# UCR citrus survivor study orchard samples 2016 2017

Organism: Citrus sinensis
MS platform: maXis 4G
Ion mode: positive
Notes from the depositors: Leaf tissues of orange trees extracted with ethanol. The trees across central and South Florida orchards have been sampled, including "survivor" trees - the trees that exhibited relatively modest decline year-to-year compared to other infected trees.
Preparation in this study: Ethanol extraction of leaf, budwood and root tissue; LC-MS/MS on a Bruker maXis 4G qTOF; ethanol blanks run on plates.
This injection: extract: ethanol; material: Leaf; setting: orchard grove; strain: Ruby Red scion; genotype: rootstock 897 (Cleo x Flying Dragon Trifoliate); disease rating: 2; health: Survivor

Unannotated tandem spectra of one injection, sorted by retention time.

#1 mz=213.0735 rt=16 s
213.074 100
143.996 61
200.042 42
125.986 40
195.063 35
84.958 29
191.038 24
185.016 24
170.028 22
189.002 19
170.996 18
160.949 16
196.043 16
140.021 14
146.996 14
162.008 13
128.017 13
128.984 13
150.977 12
161.010 12
98.976 12
157.047 11

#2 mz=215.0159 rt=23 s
215.018 100
193.054 9
144.001 7
186.001 5
180.034 5
204.053 5
176.022 4
140.081 4
114.153 4
213.059 4
198.076 4
170.044 3
116.069 3
151.073 3
172.099 3
156.138 3
169.929 3
179.094 3
200.096 3
203.004 3
147.050 2
208.978 2

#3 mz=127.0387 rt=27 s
127.037 100
84.959 28
109.026 15
108.043 8
120.979 8
124.052 8
112.965 8
116.965 8
99.039 7

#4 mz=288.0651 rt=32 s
242.058 100
185.040 39
288.063 37
196.008 13
139.029 10
229.084 9
243.065 9
186.034 8
225.035 8
168.012 8
267.069 7
141.012 6
197.009 6
263.901 6
271.033 6
213.036 5
276.069 5
281.920 5
187.034 5
244.059 5
263.067 4
275.075 4

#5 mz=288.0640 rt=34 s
242.059 100
288.063 71
185.040 47
229.086 40
196.053 26
203.052 21
127.038 17
167.026 16
225.032 12
85.028 10
210.947 9
196.006 8
213.028 8
226.042 8
155.045 7
186.039 7
245.021 7
273.198 7
122.012 7
219.142 7
150.004 7
211.034 7

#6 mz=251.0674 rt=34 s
251.070 100
234.964 11
216.940 9
145.054 7
199.926 7
162.976 6
172.042 6
97.029 6
144.019 6
177.007 6
235.933 6
183.033 6
161.937 6
212.962 5
229.087 5
234.112 5
226.954 5
238.916 5
81.031 4
113.055 4
195.913 4
212.923 4

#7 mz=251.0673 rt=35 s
251.069 100
234.945 31
195.026 9
230.955 9
229.092 8
190.967 7
145.064 7
159.066 7
218.071 7
212.919 7
85.026 6
151.078 6
127.039 6
222.037 6
145.049 6
239.893 6
240.046 5
191.939 5
163.038 5
163.057 5
166.056 5
171.045 5

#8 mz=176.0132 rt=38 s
160.077 100
157.995 46
150.016 45
130.023 38
138.949 37
176.013 35
116.069 33
83.021 30
152.992 30
164.980 30
156.974 28
132.039 27
121.062 24
131.043 22
132.077 22
120.075 20

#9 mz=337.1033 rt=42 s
337.108 100
335.133 26
151.048 21
248.940 11
135.118 10
316.901 9
195.054 9
300.996 8
115.055 8
250.987 8
301.063 8
156.097 8
312.914 8
161.983 7
312.071 7
160.033 7
223.137 7
260.097 7
221.166 6
268.125 6
175.034 6
258.890 6

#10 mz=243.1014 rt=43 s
243.104 100
175.040 75
201.056 55
229.084 52
189.056 52
173.059 28
191.939 16
158.994 13
203.186 12
209.053 12
139.053 12
146.057 12
186.932 12
159.050 11
160.047 11
184.083 11
237.070 11
241.145 11
116.073 10
160.941 10
182.931 10
196.093 10

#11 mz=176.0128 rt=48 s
130.968 100
136.846 66
112.072 57
141.039 45
78.994 43
106.987 43
148.019 43
147.043 41
160.072 36
148.827 32
140.949 27
158.994 27

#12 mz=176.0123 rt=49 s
156.956 100
176.013 93
134.941 54
125.000 51
139.951 45
116.977 43
161.980 42
158.008 41
165.005 41
157.987 39
150.010 38
138.946 35
171.088 35
143.002 33
132.001 32
86.953 29
147.026 28
146.971 22

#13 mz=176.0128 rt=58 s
161.037 100
150.013 72
156.970 63
147.043 53
84.959 45
158.004 43
170.041 40
130.010 33
158.059 27
158.036 23
170.961 20

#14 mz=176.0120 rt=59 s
150.014 100
170.957 62
164.046 59
125.004 56
129.018 51
138.952 49
158.974 46
149.011 44
141.021 36

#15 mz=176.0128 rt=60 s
156.961 100
176.011 98
170.048 89
125.004 85
145.042 69
147.043 63
137.026 59
157.949 54
162.058 46
157.995 44
149.991 43
150.018 39
170.963 33
157.897 20

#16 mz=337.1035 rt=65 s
337.100 100
312.915 18
173.057 12
83.049 10
307.033 10
317.021 10
316.116 9
204.901 9
155.034 8
324.965 8
85.028 8
317.895 8
187.060 7
188.995 7
327.045 7
155.150 7
300.013 6
330.879 6
165.960 6
296.982 6
320.896 6
156.036 6

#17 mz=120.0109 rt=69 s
120.010 100
96.996 34
78.982 11
74.956 11
115.005 8
116.961 4

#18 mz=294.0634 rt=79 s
118.032 100
251.067 87
269.078 30
86.062 23
252.071 22
274.958 13
270.069 11
141.067 10
274.067 10
176.029 9
179.073 9
283.049 9
170.995 9
105.034 8
131.070 8
158.018 8
242.909 8
248.979 8
281.007 8
119.032 7
137.024 7
200.050 7

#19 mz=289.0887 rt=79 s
289.089 100
285.010 21
269.067 13
105.035 13
158.994 11
229.095 11
152.045 10
256.860 8
116.075 8
193.034 8
275.067 8
187.044 7
188.180 7
266.234 7
161.014 7
258.022 7
178.100 7
227.057 6
237.152 6
267.014 6
85.027 6
151.038 6

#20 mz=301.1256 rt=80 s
301.124 100
259.095 23
263.090 9
121.063 9
213.054 9
175.035 9
205.097 7
248.181 6
211.060 6
131.053 6
232.106 6
141.089 6
201.085 6
228.029 5
259.069 5
127.039 5
163.061 5
248.939 5
195.047 5
172.095 4
266.818 4
187.073 4

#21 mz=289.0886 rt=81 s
289.088 100
229.084 23
266.074 19
275.070 15
227.071 14
213.098 13
195.241 13
251.068 12
237.003 12
200.105 12
214.065 12
220.040 10
255.083 10
283.077 10
175.041 9
169.001 9
205.055 9
223.031 9
257.038 9
140.074 8
242.062 8
228.977 7

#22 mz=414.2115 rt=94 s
414.212 100
174.075 67
136.062 51
130.085 37
412.147 25
167.068 15
412.097 10
175.081 8
112.074 7
396.210 7
177.053 7
308.220 6
352.209 5
145.032 5
149.060 5
137.060 5
175.054 5
213.098 4
187.113 4
290.992 4
370.217 4
131.089 3

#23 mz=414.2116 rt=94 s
414.214 100
174.076 56
130.086 24
136.062 18
412.147 15
396.202 12
177.055 8
112.076 6
308.219 6
167.068 6
412.091 5
175.076 4
352.205 3
149.058 3
412.195 3
147.049 2
85.029 2
159.117 2

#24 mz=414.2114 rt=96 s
414.214 100
174.074 34
177.054 27
130.085 26
145.028 13
396.200 10
167.072 8
162.037 7
95.089 6
412.174 6
112.072 5
149.059 5
308.221 5
177.127 5
203.105 5
121.061 4
180.064 4
263.946 4
183.068 4
187.111 4
281.102 4
300.056 4

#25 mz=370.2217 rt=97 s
130.086 100
370.223 89
177.053 24
329.121 21
145.029 12
127.038 8
145.045 8
249.059 7
149.059 7
231.053 6
308.228 5
85.027 5
105.019 5
287.108 4

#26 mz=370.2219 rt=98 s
370.222 100
130.086 83
177.054 66
329.119 15
145.027 14
167.073 14
127.037 9
178.056 9
105.017 8
231.052 7
248.995 7
105.028 6
308.213 6
145.050 6
117.036 6
287.108 5
327.157 5
213.042 5
351.129 5
328.169 4
285.003 4
368.216 4

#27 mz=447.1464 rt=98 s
447.146 100
177.055 10
167.071 8
149.063 7
265.144 6
215.119 6
229.072 6
445.160 5
292.062 5
445.121 5
403.094 5
225.171 5
445.185 5
331.079 4
405.029 4
204.082 4
405.055 4
168.062 4
171.033 4
203.052 4
253.080 4
288.120 4

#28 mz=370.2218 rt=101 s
370.219 100
130.085 80
177.053 57
131.090 19
368.149 13
177.126 9
147.040 8
327.160 8
127.038 7
368.078 7
199.064 7
178.056 7
153.129 7
307.076 7
328.157 7
117.034 6
145.025 6
319.095 6
213.067 6
223.135 6
249.045 6
251.117 6

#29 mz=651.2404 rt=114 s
651.240 100
169.097 36
502.179 19
152.073 12
649.249 12
177.052 9
520.175 8
441.200 7
127.044 6
361.129 6
459.206 6
229.107 5
384.124 5
424.162 5
353.099 5
648.258 5
400.150 5
110.022 5
207.065 5
295.049 5
502.651 5
406.136 5

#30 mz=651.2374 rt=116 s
651.245 100
169.095 63
649.249 60
630.231 58
177.055 46
313.093 41
357.084 41
648.245 39
152.070 32
401.104 32
647.723 31
265.151 28
423.079 26
261.092 23
633.209 23
199.039 23
200.023 21
169.147 21
188.108 21
299.243 21
287.211 20
337.103 20

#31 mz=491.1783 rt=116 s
177.054 100
339.107 30
178.056 16
145.027 12
127.042 5
179.059 5
207.134 5
340.125 4
230.130 4
321.091 4
333.150 4

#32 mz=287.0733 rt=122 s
287.076 100
265.073 20
275.071 10
229.084 9
147.040 9
267.086 8
172.029 7
207.066 7
159.115 6
175.040 5
208.070 5
127.036 5
237.028 5
247.092 5
197.045 4
261.097 4
145.032 4
195.041 4
258.320 4
265.171 4
177.072 4
235.055 4

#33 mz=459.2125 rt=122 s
459.211 100
457.168 50
169.097 30
229.086 19
152.070 18
413.181 16
207.065 11
456.221 10
289.055 9
457.241 9
415.195 7
353.099 7
272.103 6
441.193 5
265.085 4
170.082 4
313.014 4
177.057 4
308.101 4
219.023 4
294.134 4
353.015 3

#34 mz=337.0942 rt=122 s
337.098 100
163.037 10
301.112 6
256.010 6
127.042 5
177.057 5
335.127 5
276.065 5
294.922 5
305.204 5
304.054 4
319.927 4
229.062 4
335.079 4
145.026 4
230.032 4
239.087 4
328.080 3
146.066 3
173.784 3
250.118 3
131.059 3

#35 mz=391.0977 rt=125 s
391.095 100
85.029 25
209.066 15
273.074 15
246.050 14
124.074 14
365.050 14
347.046 12
348.068 12
219.012 9
349.147 9
319.066 9
147.043 9
182.996 9
307.076 9
318.092 9
131.091 8
354.080 8
154.013 8
253.043 8
255.994 8
87.044 7

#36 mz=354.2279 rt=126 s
130.086 100
354.227 61
131.087 7
321.061 4

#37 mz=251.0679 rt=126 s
206.081 100
120.080 73
251.067 29
188.069 23
234.072 17
146.060 14
244.040 10
137.021 7
222.101 6
207.090 5
142.008 5

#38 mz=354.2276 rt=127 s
130.087 100
354.228 98
207.063 35
175.039 16
332.075 11
229.088 10
249.077 10
151.074 9
131.090 9
227.094 9
324.015 8
105.031 8
85.028 7
107.055 7
116.990 7
124.997 6
135.067 6
173.059 6
283.065 6
185.097 6
162.990 6
207.128 5

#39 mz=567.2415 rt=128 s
481.202 100
567.237 79
337.105 56
259.118 49
302.124 31
177.056 27
439.188 22
482.206 20
338.113 14
440.189 14
207.063 13
303.133 13
565.157 12
300.108 12
511.875 12
132.045 11
173.125 11
229.086 11
156.086 10
421.166 10
175.120 10
288.247 10

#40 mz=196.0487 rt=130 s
170.039 100
193.059 83
179.202 35
174.973 32
191.060 31
170.195 30
152.031 24
156.978 24
187.041 24
163.031 22
185.049 22
124.047 21
127.050 20
177.099 20
168.050 19
155.087 18
174.958 18
152.063 17
177.003 16
81.071 11

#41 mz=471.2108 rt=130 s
471.209 100
181.048 92
152.070 44
169.098 37
177.055 33
229.085 26
469.185 17
110.023 16
199.057 14
303.123 12
207.067 12
231.058 10
468.198 9
203.056 8
149.035 8
307.129 8
93.071 7
133.102 7
451.159 7
305.093 7
196.077 7
469.123 7

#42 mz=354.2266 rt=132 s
130.085 100
354.227 80
131.089 9

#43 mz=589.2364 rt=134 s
589.238 100
207.066 15
587.283 10
175.038 10
208.065 9
308.365 8
176.064 7
587.169 6
147.045 6
127.037 6
383.177 6
221.137 5
283.119 5
587.230 5
586.211 5
145.027 5
261.096 5
345.239 4
540.178 4
161.090 4
367.075 4
369.107 4

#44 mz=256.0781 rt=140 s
207.140 100
229.046 36
147.111 31
119.084 27
234.941 22
237.108 21
244.996 21
158.997 20
256.074 19
205.050 19
203.034 16
191.029 15
173.014 15
121.030 14
189.128 13
207.031 13
237.024 13
219.013 13
222.050 13
134.997 12
225.027 12
177.008 11

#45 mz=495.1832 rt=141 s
495.178 100
289.054 50
332.115 25
265.085 22
267.099 18
127.039 17
120.079 16
451.194 15
203.032 13
231.138 12
451.079 12
227.081 11
291.082 11
143.110 11
317.080 11
251.070 10
371.148 10
492.656 10
175.117 10
177.049 10
298.163 10
189.132 10

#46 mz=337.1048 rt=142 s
337.108 100
177.052 21
286.057 11
103.037 10
195.084 10
81.072 8
185.064 8
300.701 8
317.065 8
95.083 7
288.115 7
131.005 7
229.091 7
283.094 7
127.077 7
263.064 6
219.016 6
291.080 6
297.095 6
259.099 6
270.137 6
299.012 6

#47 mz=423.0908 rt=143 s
423.089 100
271.045 11
127.004 8
379.088 8
125.096 8
219.019 7
421.229 7
405.091 7
162.061 6
394.465 6
367.146 6
319.063 5
143.110 5
159.112 5
265.077 5
134.994 5
201.091 5
121.100 4
299.129 4
149.027 4
248.123 4
338.091 4

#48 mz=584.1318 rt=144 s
584.134 100
207.064 66
313.070 37
387.037 32
455.095 25
405.047 23
565.167 18
518.103 15
437.086 14
582.241 12
467.104 11
456.098 11
397.093 11
283.058 11
419.075 11
314.071 10
109.028 10
335.056 10
369.115 10
566.146 10
381.025 9
353.106 9

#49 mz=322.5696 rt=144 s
320.068 100
254.050 29
161.014 25
236.039 24
245.045 24
147.046 24
311.064 21
321.066 21
290.041 20
251.092 20
281.077 19
313.063 18
229.088 18
214.039 17
218.028 16
262.139 16
177.009 15
98.972 13
180.024 13
207.072 13
128.982 12
110.975 12

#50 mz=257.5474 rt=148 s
229.051 100
189.055 70
227.072 57
243.021 54
246.036 45
201.055 44
244.069 42
191.025 37
173.016 35
254.043 31
237.033 30
230.054 29
205.047 28
236.091 24
252.949 23
243.070 23
213.057 21
110.976 20
188.974 20
231.062 20
239.170 20
242.105 20

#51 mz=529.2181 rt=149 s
529.220 100
177.054 84
160.076 17
191.117 14
145.026 14
175.078 12
273.079 11
148.075 10
321.102 7
336.128 7
305.023 7
190.088 6
178.059 6
324.068 6
387.056 6
230.975 5
339.109 5
153.023 5
473.041 5
527.274 5
127.034 5
169.046 5

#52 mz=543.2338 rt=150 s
543.233 100
177.054 16
541.224 7
207.066 6
160.075 6
145.029 5
175.075 5
205.130 4
178.062 3
294.111 3
336.120 3
507.497 2
277.184 2
184.074 2
190.065 2
386.476 1
295.118 1
176.074 1
247.929 1
285.127 1
318.118 1
201.012 1

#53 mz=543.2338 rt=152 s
543.235 100
541.227 40
207.064 23
507.501 22
289.052 19
177.055 17
497.235 14
455.214 8
161.092 8
229.090 8
308.127 7
287.039 7
175.043 6
255.050 6
525.230 5
369.117 5
394.119 5
442.475 5
498.694 5
540.223 5
455.082 5
291.147 5

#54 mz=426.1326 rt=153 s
426.133 100
424.091 24
380.101 15
221.040 14
176.071 13
324.070 9
408.118 8
159.023 5
163.050 5
178.031 5
204.033 5
219.024 5
325.067 4
160.006 4
213.028 4
177.996 4
423.086 4
278.061 3
323.105 3
141.012 3
184.981 3
162.074 3

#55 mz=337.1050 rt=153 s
337.101 100
253.111 16
229.089 16
263.050 11
329.095 11
159.060 10
316.085 9
237.068 9
140.070 9
222.085 9
277.118 9
147.045 8
177.053 8
259.105 8
182.094 8
335.074 8
97.026 7
177.099 7
138.093 7
157.032 7
197.029 7
275.075 6

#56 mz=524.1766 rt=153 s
524.174 100
276.124 50
204.070 28
237.190 23
219.168 20
207.069 19
145.025 18
273.080 18
205.068 17
258.115 17
107.085 17
287.057 15
521.166 15
427.103 15
133.098 14
507.481 13
467.021 13
479.226 13
125.096 12
281.075 12
259.104 11
279.039 11

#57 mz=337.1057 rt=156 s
337.104 100
177.058 19
145.025 7
177.125 7
121.116 6
217.097 6
277.058 6
275.037 6
233.079 5
292.117 5
328.120 5
189.031 5
261.092 5
287.037 5
319.158 5
231.056 5
297.116 5
161.057 4
289.153 4
310.031 4
146.032 4
216.122 4

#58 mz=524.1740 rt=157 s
524.172 100
276.128 56
204.065 54
258.115 33
207.065 27
145.100 17
135.122 15
285.034 14
175.041 12
345.117 12
369.116 11
507.112 11
507.486 11
229.084 10
271.036 10
219.173 10
89.108 9
237.185 9
502.668 9
521.201 9
251.111 9
181.076 9

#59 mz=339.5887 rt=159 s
273.077 100
328.080 84
319.073 50
153.016 40
177.052 27
271.055 21
276.056 19
201.005 19
237.033 17
322.289 17
180.976 14
156.978 13
129.051 13
234.989 13
211.045 12
169.974 12
136.073 12
252.046 12
263.066 11
324.084 11
316.050 11
85.023 10

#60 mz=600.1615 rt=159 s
600.167 100
446.104 99
273.076 96
153.018 53
347.045 37
365.053 36
331.102 35
129.053 22
207.065 21
329.033 18
274.077 18
189.076 16
85.028 11
147.043 11
311.022 11
264.120 10
232.098 10
491.087 10
366.061 10
483.111 10
473.073 9
598.353 9

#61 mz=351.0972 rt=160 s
328.081 100
273.075 37
319.078 29
153.018 20
127.039 14
310.071 13
237.031 6
219.016 6
347.043 6
349.141 6
98.973 6
201.005 5
221.030 5
349.290 5
147.045 5
255.056 4
124.989 4
320.079 4

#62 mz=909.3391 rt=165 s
273.075 100
274.078 14
581.183 11
153.017 9
147.065 4

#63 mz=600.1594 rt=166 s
273.075 100
153.017 21
274.080 18
347.045 11
365.053 11
85.027 9
147.066 8
271.059 7
129.053 7
147.044 5
331.100 5
446.106 5
464.126 5
491.083 5
329.031 4
273.033 4
